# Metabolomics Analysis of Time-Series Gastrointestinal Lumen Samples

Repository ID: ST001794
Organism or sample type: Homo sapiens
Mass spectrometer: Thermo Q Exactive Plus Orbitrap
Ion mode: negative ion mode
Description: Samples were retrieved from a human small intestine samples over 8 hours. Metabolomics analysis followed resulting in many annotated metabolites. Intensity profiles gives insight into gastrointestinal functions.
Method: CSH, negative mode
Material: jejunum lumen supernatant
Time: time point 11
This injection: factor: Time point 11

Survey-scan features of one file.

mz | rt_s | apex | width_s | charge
212.048 | 520 | 1.5e5 | 8 | -
619.460 | 520 | 2.8e5 | 10 | -
508.348 | 520 | 1.1e5 | 2 | -
352.977 | 520 | 1.1e5 | 5 | -
370.243 | 521 | 1.3e5 | 2 | -
507.372 | 521 | 1.7e5 | 4 | -
747.608 | 521 | 1.3e5 | 5 | -
297.997 | 521 | 1.2e5 | 22 | -
465.325 | 521 | 1.2e5 | 3 | -
213.089 | 522 | 1.6e5 | 3 | -
233.923 | 522 | 1.3e5 | 3 | -
322.948 | 522 | 1.3e5 | 4 | -
358.945 | 522 | 1.8e5 | 6 | -
176.982 | 522 | 1.7e5 | 16 | -
805.420 | 522 | 1.1e5 | 3 | -
171.019 | 522 | 1.1e5 | 2 | -
262.975 | 523 | 1.2e5 | 14 | -
783.584 | 523 | 1.0e5 | 3 | -
620.463 | 524 | 1.5e5 | 8 | -
141.046 | 525 | 1.9e5 | 6 | -
121.028 | 525 | 1.4e5 | 3 | -
135.034 | 526 | 2.4e5 | 5 | -
155.945 | 526 | 1.6e5 | 4 | -
374.893 | 526 | 1.3e5 | 6 | -
211.226 | 526 | 3.1e5 | 9 | -
212.926 | 526 | 3.1e5 | 6 | -
140.984 | 526 | 2.1e5 | 7 | -
156.980 | 526 | 1.5e5 | 2 | -
137.026 | 527 | 2.4e5 | 6 | -
469.028 | 527 | 1.4e5 | 5 | -
577.413 | 527 | 1.4e5 | 9 | -
263.012 | 527 | 1.2e5 | 2 | -
705.552 | 527 | 1.2e5 | 7 | -
176.982 | 528 | 2.2e5 | 2 | -
135.034 | 528 | 2.3e5 | 3 | -
118.028 | 529 | 1.8e5 | 3 | -
750.626 | 529 | 1.6e5 | 4 | -
445.220 | 529 | 1.9e5 | 6 | -
778.594 | 529 | 1.4e5 | 5 | -
809.644 | 530 | 5.7e5 | 5 | 1
